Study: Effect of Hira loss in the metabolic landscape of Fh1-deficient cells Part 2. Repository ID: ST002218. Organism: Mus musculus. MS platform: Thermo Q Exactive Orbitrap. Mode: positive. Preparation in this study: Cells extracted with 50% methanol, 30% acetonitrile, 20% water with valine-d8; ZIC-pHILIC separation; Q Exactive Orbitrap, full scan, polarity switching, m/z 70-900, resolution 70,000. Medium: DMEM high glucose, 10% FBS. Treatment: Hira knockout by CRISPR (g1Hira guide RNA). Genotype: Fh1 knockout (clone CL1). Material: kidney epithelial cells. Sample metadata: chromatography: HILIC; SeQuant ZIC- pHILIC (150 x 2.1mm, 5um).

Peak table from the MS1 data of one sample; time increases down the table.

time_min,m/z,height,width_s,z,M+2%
2.62,306.181,8.3e5,4,-,-
2.62,476.306,8.1e5,26,1,-
2.62,440.313,7.0e5,5,-,-
2.62,482.360,6.7e5,6,1,-
2.62,127.087,6.1e5,6,-,-
2.62,214.253,5.6e5,6,-,-
2.62,208.064,5.3e5,4,-,-
2.62,231.170,5.2e5,6,-,-
2.62,262.144,4.7e5,6,-,-
2.62,247.166,4.7e5,4,-,-
2.62,295.165,4.2e5,4,-,-
2.62,468.308,4.0e5,6,-,-
2.62,280.165,3.8e5,6,-,-
2.62,601.334,3.1e5,5,-,-
2.62,240.170,3.1e5,10,-,-
2.62,399.213,2.9e5,6,-,-
2.62,86.096,2.8e5,10,-,-
2.62,284.295,2.6e5,5,-,-
2.62,330.202,2.6e5,5,-,-
2.62,74.060,2.6e5,15,-,-
2.62,142.123,2.3e5,8,-,-
2.62,165.113,2.1e5,10,-,-
2.62,302.196,1.9e5,5,-,-
2.62,268.154,1.8e5,28,-,-
2.62,186.222,1.6e5,23,-,-
2.62,565.362,1.6e5,15,-,-
2.62,116.107,1.4e5,20,-,-
2.62,155.106,1.4e5,10,-,-
2.62,137.071,1.3e5,9,-,-
2.62,212.128,1.2e5,8,-,-
2.62,570.457,1.2e5,34,-,-
2.64,193.108,1.1e6,4,-,-
2.64,161.092,1.1e6,4,-,-
2.64,147.076,1.0e6,4,-,-
2.64,394.189,9.1e5,4,-,-
2.64,509.184,8.2e5,5,1,-
2.64,261.121,8.0e5,10,-,-
2.64,215.139,7.8e5,11,-,-
2.64,170.117,6.7e5,5,-,-
2.64,184.091,5.8e5,4,-,-
2.64,101.071,5.3e5,5,-,-
2.64,342.373,4.9e5,5,-,-
2.64,131.016,4.7e5,4,-,-
2.64,150.038,4.6e5,5,-,-
2.64,98.984,4.5e5,15,-,-
2.64,167.087,4.2e5,4,-,-
2.64,272.186,4.1e5,8,-,-
2.64,250.093,4.1e5,5,-,-
2.64,223.107,3.9e5,4,-,-
2.64,97.040,3.6e5,6,-,-
2.64,82.053,3.5e5,29,-,-
2.64,225.123,3.2e5,5,-,-
2.64,187.108,3.1e5,7,-,-
2.64,183.102,3.0e5,6,-,-
2.64,116.071,2.8e5,8,-,-
2.64,312.192,2.8e5,4,-,-
2.64,180.102,2.7e5,8,-,-
2.64,157.097,2.7e5,10,-,-
2.64,142.086,2.6e5,24,-,-
2.64,302.149,2.3e5,6,-,-
2.64,164.082,2.3e5,6,-,-
2.64,170.129,2.2e5,4,-,-
2.64,192.069,2.1e5,4,-,-
2.64,191.092,2.1e5,7,-,-
2.64,102.055,2.0e5,11,-,-
2.64,198.112,2.0e5,6,-,-
2.64,154.086,1.9e5,6,-,-
2.64,172.097,1.9e5,24,-,-
2.64,274.274,1.7e5,9,-,-
2.64,120.066,1.7e5,21,-,-
2.64,125.071,1.5e5,8,-,-
2.64,227.139,1.5e5,6,-,-
2.66,168.066,1.4e6,6,-,-
2.66,260.160,1.2e6,6,-,-
2.66,196.064,1.1e6,5,-,-
2.66,430.389,9.2e5,8,1,-
2.66,147.026,7.1e5,5,-,-
2.66,380.256,6.9e5,5,-,-
2.66,226.128,6.0e5,5,-,-
2.66,121.040,3.5e5,4,-,-
2.66,102.017,3.1e5,5,-,-
2.66,140.082,2.9e5,10,-,-
2.66,147.024,2.9e5,5,-,-
2.66,505.221,2.2e5,4,-,-
2.66,594.366,1.4e5,11,-,-
2.66,272.160,1.2e5,10,-,-
2.68,254.160,5.0e5,6,-,-
2.68,342.202,3.3e5,26,-,-
2.68,139.050,2.9e5,5,-,-
2.68,118.065,2.0e5,9,-,-
2.68,106.086,1.7e5,4,-,-
2.68,193.097,1.7e5,5,-,-
2.68,282.142,1.4e5,9,-,-
2.70,171.078,1.4e6,5,-,-
2.70,124.076,8.4e5,9,-,-
2.70,347.141,5.4e5,5,-,-
2.70,90.091,3.8e5,30,-,-
2.70,244.154,3.4e5,6,-,-
2.70,402.358,3.1e5,18,-,-
2.70,266.138,2.8e5,9,-,-
2.70,138.055,2.2e5,5,-,-
2.70,106.065,1.3e5,6,-,-
2.70,264.144,1.2e5,38,-,-
2.72,95.060,3.5e5,42,-,-
2.72,158.081,2.3e5,21,-,-
2.75,203.102,3.3e5,8,-,-
2.77,163.053,3.4e5,56,-,-
2.77,446.168,1.4e5,14,-,-
2.79,146.165,9.5e5,27,-,-
2.79,137.046,2.6e5,8,-,-
2.79,112.087,1.7e5,18,-,-
2.79,221.138,1.5e5,78,-,-
2.79,129.139,1.4e5,23,-,-
2.81,315.158,5.1e5,15,-,-
2.81,157.170,3.3e5,37,-,-
2.81,309.326,2.7e5,28,-,-
2.83,98.984,4.9e5,13,-,-
2.83,99.055,1.8e5,57,-,-
2.85,276.196,4.1e5,57,-,-
2.85,212.084,3.1e5,24,-,-
2.85,377.145,2.6e5,14,-,-
2.87,88.076,6.2e5,8,-,-
2.89,120.081,1.4e6,11,-,-
2.89,332.999,2.9e5,127,-,-
2.89,151.061,2.7e5,8,-,-
2.89,283.103,2.3e5,11,-,-
2.89,111.055,2.0e5,68,-,-
2.89,425.214,1.4e5,15,-,-
2.91,98.984,5.0e5,6,-,-
2.91,208.118,3.5e5,11,-,-
2.96,220.150,4.7e5,6,-,-
2.96,160.097,2.2e5,43,-,-
2.96,212.081,1.3e5,28,-,-
2.98,88.076,6.9e5,9,-,-
2.98,74.096,2.8e5,57,-,-
2.98,454.191,2.7e5,18,-,-
2.98,175.053,1.7e5,14,-,-
3.00,221.115,8.9e5,11,-,-
3.00,191.049,3.9e5,13,-,-
3.00,390.223,3.8e5,11,-,-
3.00,483.192,2.6e5,9,-,-
3.00,98.023,1.7e5,8,-,-
3.00,435.177,1.6e5,16,-,-
3.00,260.149,1.6e5,9,-,-
3.00,307.186,1.5e5,8,-,-
3.00,221.110,1.3e5,11,-,-
3.00,90.054,1.3e5,14,-,-
3.02,184.097,1.4e6,13,1,-
3.02,323.181,5.4e5,15,-,-
3.02,480.232,2.1e5,14,1,-
3.02,246.114,1.6e5,13,-,-
3.04,102.128,1.2e6,6,-,-
3.04,220.127,1.1e6,13,-,-
3.04,258.074,6.0e5,13,-,-
3.04,88.022,4.9e5,10,-,-
3.04,90.055,3.7e5,15,-,-
3.04,220.205,3.3e5,11,-,-
3.04,175.108,2.5e5,15,-,-
3.04,264.082,1.9e5,16,-,-
3.04,475.169,1.9e5,15,-,-
3.04,98.023,1.7e5,11,-,-
3.04,186.124,1.4e5,56,-,-
3.06,453.188,1.3e6,19,-,-
3.06,220.100,3.3e5,13,-,-
3.06,220.139,2.9e5,11,-,-
3.06,220.094,2.1e5,13,-,-
3.06,149.117,1.7e5,96,-,-
3.08,281.295,4.5e5,38,-,-
3.08,255.145,2.8e5,20,-,-
3.08,361.222,1.2e5,33,-,-
3.10,268.104,8.5e5,13,1,-
3.10,112.050,2.9e5,6,-,-
3.10,405.200,2.6e5,38,-,-
3.10,257.113,1.9e5,10,-,-
3.13,98.984,5.6e5,20,-,-
3.13,251.077,5.2e5,9,-,-
3.13,137.046,3.7e5,11,-,-
3.13,132.065,3.3e5,11,-,-
3.13,164.092,2.6e5,19,-,-
3.13,162.112,1.4e5,15,-,-
3.15,88.076,5.6e5,5,-,-
3.15,216.066,2.4e5,40,-,-
3.17,207.113,1.3e6,13,-,-
3.17,112.051,4.7e5,9,-,-
3.17,182.056,2.4e5,10,-,-
3.17,215.094,1.8e5,42,-,-
3.17,197.128,1.7e5,13,-,-
3.19,258.108,3.5e5,13,-,-
3.19,138.066,3.3e5,15,-,-
3.21,165.076,5.4e5,13,-,-
3.21,409.175,2.9e5,11,-,-
3.21,205.119,2.5e5,18,-,-
3.21,275.103,1.5e5,18,-,-
3.21,187.058,1.5e5,10,-,-
3.23,171.076,9.8e5,15,1,-
3.23,180.077,2.6e5,9,-,-
3.25,146.081,7.9e5,14,1,-
3.25,86.060,6.3e5,23,-,-
3.25,182.102,5.0e5,11,-,-
3.25,128.071,1.7e5,30,-,-
3.25,486.281,1.4e5,43,-,-
3.27,88.076,4.6e5,10,-,-
3.27,137.059,3.5e5,9,-,-
3.27,246.145,2.3e5,34,-,-
3.27,192.086,2.0e5,10,-,-
3.29,215.139,6.4e5,11,-,-
3.29,347.149,4.8e5,9,-,-
3.29,126.066,1.8e5,14,-,-
3.32,136.048,2.4e5,5,-,-
3.32,96.044,1.3e5,10,-,-
3.32,242.158,1.3e5,15,-,-
3.34,106.086,1.8e5,15,-,-
3.34,138.055,1.4e5,14,-,-
3.36,141.066,5.2e5,6,-,-
3.36,98.984,4.9e5,8,-,-
3.38,103.054,3.5e5,19,-,-
3.38,114.052,2.3e5,5,-,-
3.40,241.154,8.9e5,87,-,-
3.40,115.086,2.4e5,8,-,-
3.42,440.067,1.9e5,10,-,-
3.44,115.063,1.2e6,10,-,-
3.44,229.155,3.5e5,16,-,-
3.44,86.071,2.5e5,11,-,-
3.44,442.064,1.8e5,10,-,-
3.46,121.084,9.0e5,10,-,-
3.46,136.048,7.9e5,10,-,-
3.46,141.113,4.9e5,38,-,-
3.46,88.076,4.6e5,13,-,-
3.46,366.152,2.4e5,8,-,-
3.46,347.136,1.6e5,10,-,-
3.46,155.093,1.3e5,9,-,-
3.46,217.082,1.2e5,16,-,-
3.48,114.070,6.5e5,10,1,10
3.48,158.117,5.2e5,14,-,-
3.48,352.198,3.9e5,13,-,-
3.48,307.143,3.5e5,11,-,-
3.48,114.099,2.7e5,11,-,-
3.48,496.276,1.8e5,13,-,-
3.48,516.291,1.5e5,10,-,-
3.50,166.073,1.0e6,10,1,-
3.50,130.050,7.7e5,28,-,-
3.50,114.055,3.4e5,15,-,-
3.50,114.073,3.3e5,8,-,-
3.50,300.289,1.6e5,21,-,-
3.52,146.118,2.0e5,14,-,-
3.52,114.032,1.7e5,8,-,-
3.55,79.021,1.0e6,47,-,-
3.55,137.046,6.7e5,13,-,-
3.55,302.305,2.7e5,21,1,-
3.55,275.075,2.2e5,10,-,-
3.55,340.122,1.4e5,18,-,-
3.57,91.054,2.1e5,6,-,-
3.57,730.536,2.0e5,20,-,-
3.57,212.127,1.7e5,37,-,-
3.57,556.363,1.6e5,16,-,-
3.57,212.059,1.5e5,6,-,-
3.57,421.199,1.5e5,18,-,-
3.57,186.076,1.3e5,6,-,-
3.59,732.552,4.2e5,24,-,-
3.59,212.106,3.8e5,52,-,-
3.59,445.666,1.9e5,14,-,-
3.59,200.172,1.8e5,63,-,-
3.61,237.087,8.1e5,13,-,-
3.61,166.059,5.2e5,5,-,-
3.61,166.114,4.7e5,8,-,-
3.61,294.154,4.5e5,11,-,-
3.61,275.104,2.9e5,11,-,-
3.61,512.249,2.7e5,20,1,-
3.63,120.077,1.1e6,8,-,-
3.63,114.091,1.1e6,24,-,-
3.63,120.094,7.3e5,9,-,-
3.63,166.069,5.6e5,6,-,-
3.63,166.103,5.6e5,14,-,-
3.63,568.311,3.9e5,19,-,-
3.63,98.983,3.3e5,8,-,-
3.63,786.599,2.9e5,10,-,-
3.63,259.069,2.7e5,10,-,-
3.63,378.177,2.7e5,10,-,-
3.63,505.222,2.6e5,9,-,-
3.65,548.296,6.6e5,18,1,-
3.65,102.046,4.2e5,11,-,-
3.65,331.165,3.7e5,11,-,-
3.65,478.254,3.1e5,15,-,-
3.65,536.165,2.8e5,117,-,-
3.65,526.431,2.3e5,11,-,-
3.65,354.036,1.8e5,15,-,-
3.67,250.051,1.4e6,24,1,-
3.67,210.050,1.3e6,13,1,-
3.67,79.021,1.2e6,23,-,-
3.67,91.054,5.5e5,9,-,-
3.67,119.073,3.7e5,11,-,-
3.67,760.582,3.7e5,20,1,-
3.67,77.037,3.1e5,6,-,-
3.67,759.571,2.8e5,24,-,-
3.67,93.070,2.4e5,8,-,-
3.69,377.174,1.1e6,18,-,-
3.69,446.168,5.5e5,24,-,-
3.69,492.087,5.2e5,16,-,-
3.69,148.076,4.8e5,13,-,-
3.69,161.107,3.3e5,8,-,-
3.69,733.556,1.9e5,25,-,-
3.69,232.129,1.7e5,15,-,-
3.71,193.095,1.1e6,20,-,-
3.71,166.065,1.1e6,14,1,-
3.71,188.068,8.7e5,13,-,-
3.71,194.118,8.1e5,174,-,-
3.71,120.068,5.5e5,9,-,-
3.71,208.116,5.0e5,15,-,-
3.71,120.116,4.9e5,14,-,-
3.71,203.103,4.9e5,15,-,-
3.71,212.105,4.6e5,105,-,-
3.71,77.038,3.3e5,14,-,-
3.71,175.108,2.5e5,15,-,-
3.71,120.091,2.4e5,15,-,-
3.71,353.146,2.3e5,10,-,-
3.71,226.082,2.1e5,8,-,-
3.73,421.138,5.9e5,14,-,-
3.73,339.621,5.2e5,24,-,-
3.73,494.084,4.0e5,19,-,-
3.73,105.070,2.6e5,11,-,-
3.73,422.184,2.4e5,14,-,-
3.73,212.065,1.8e5,21,-,-
3.73,186.076,1.6e5,8,-,-
3.73,172.075,1.6e5,14,-,-
3.75,656.252,4.8e5,16,-,-
3.75,758.568,4.5e5,25,-,-
3.75,405.221,3.6e5,19,1,-
3.75,446.219,2.6e5,6,-,-
3.75,550.708,2.0e5,11,-,-
3.75,166.119,2.0e5,13,-,-
3.75,608.384,1.6e5,24,-,-
3.75,126.091,1.6e5,8,-,-
3.75,212.078,1.6e5,15,-,-
3.78,88.076,4.0e5,15,-,-
3.78,281.140,3.5e5,9,-,-
3.78,461.138,2.1e5,11,-,-
3.78,212.062,2.0e5,23,-,-
3.78,298.114,1.8e5,13,-,-
3.78,298.166,1.8e5,10,-,-
3.78,424.186,1.8e5,34,-,-
3.80,130.050,1.1e6,8,-,-
3.80,261.121,3.7e5,29,-,-
3.80,166.027,3.0e5,8,-,-
3.80,227.139,1.6e5,28,-,-
3.80,229.155,1.4e5,18,-,-
3.82,216.066,2.5e5,13,-,-
3.82,137.081,2.1e5,5,-,-
3.82,447.160,2.0e5,26,-,-
3.82,657.254,1.7e5,6,-,-
3.82,172.097,1.3e5,18,-,-
3.84,101.071,1.4e5,27,-,-
3.84,427.154,1.3e5,13,-,-
3.86,392.287,1.5e5,25,-,-
3.86,385.101,1.3e5,10,-,-
3.88,191.085,8.3e5,14,-,-
3.88,315.158,3.7e5,16,-,-
3.88,276.196,3.6e5,24,1,-
3.88,158.081,3.2e5,18,-,-
3.88,111.055,2.0e5,24,-,-
3.90,262.165,1.2e6,19,1,-
3.90,88.076,5.3e5,11,-,-
3.90,86.060,4.0e5,168,-,-
3.90,177.069,1.4e5,18,-,-
3.90,486.281,1.3e5,10,-,-
3.92,361.222,1.4e5,22,-,-
3.97,342.202,2.7e5,15,-,-
3.97,404.235,2.3e5,23,-,-
3.97,162.022,1.6e5,21,-,-
3.97,256.165,1.6e5,29,-,-
3.97,212.112,1.4e5,21,-,-
3.97,144.065,1.2e5,22,-,-
3.97,128.071,1.2e5,15,-,-
3.99,98.984,5.5e5,27,-,-
3.99,101.060,2.3e5,35,-,-
3.99,246.124,2.0e5,13,-,-
3.99,137.046,1.5e5,13,-,-
3.99,191.111,1.4e5,21,-,-
3.99,235.154,1.4e5,25,-,-
4.01,148.097,1.3e6,14,-,-
4.01,144.102,7.9e5,18,-,-
4.01,221.092,1.6e5,16,-,-
4.03,167.163,1.6e5,16,-,-
4.05,228.098,9.4e5,18,1,-
4.05,212.078,1.3e5,10,-,-
4.07,159.113,7.2e5,15,1,-
4.07,88.076,5.4e5,20,-,-
4.07,161.092,4.3e5,20,-,-
4.07,76.076,2.6e5,16,-,-
4.07,146.081,1.7e5,31,-,-
4.07,246.133,1.2e5,27,-,-
4.09,112.051,1.3e6,9,-,-
4.09,132.096,1.3e6,23,-,-
4.09,228.123,6.1e5,97,-,-
4.09,198.087,1.8e5,19,-,-
4.09,439.185,1.7e5,9,-,-
4.11,98.984,4.7e5,5,-,-
4.11,436.254,2.1e5,16,-,-
4.11,515.315,1.8e5,16,-,-
4.11,245.149,1.3e5,25,-,-
4.11,522.379,1.2e5,20,-,-
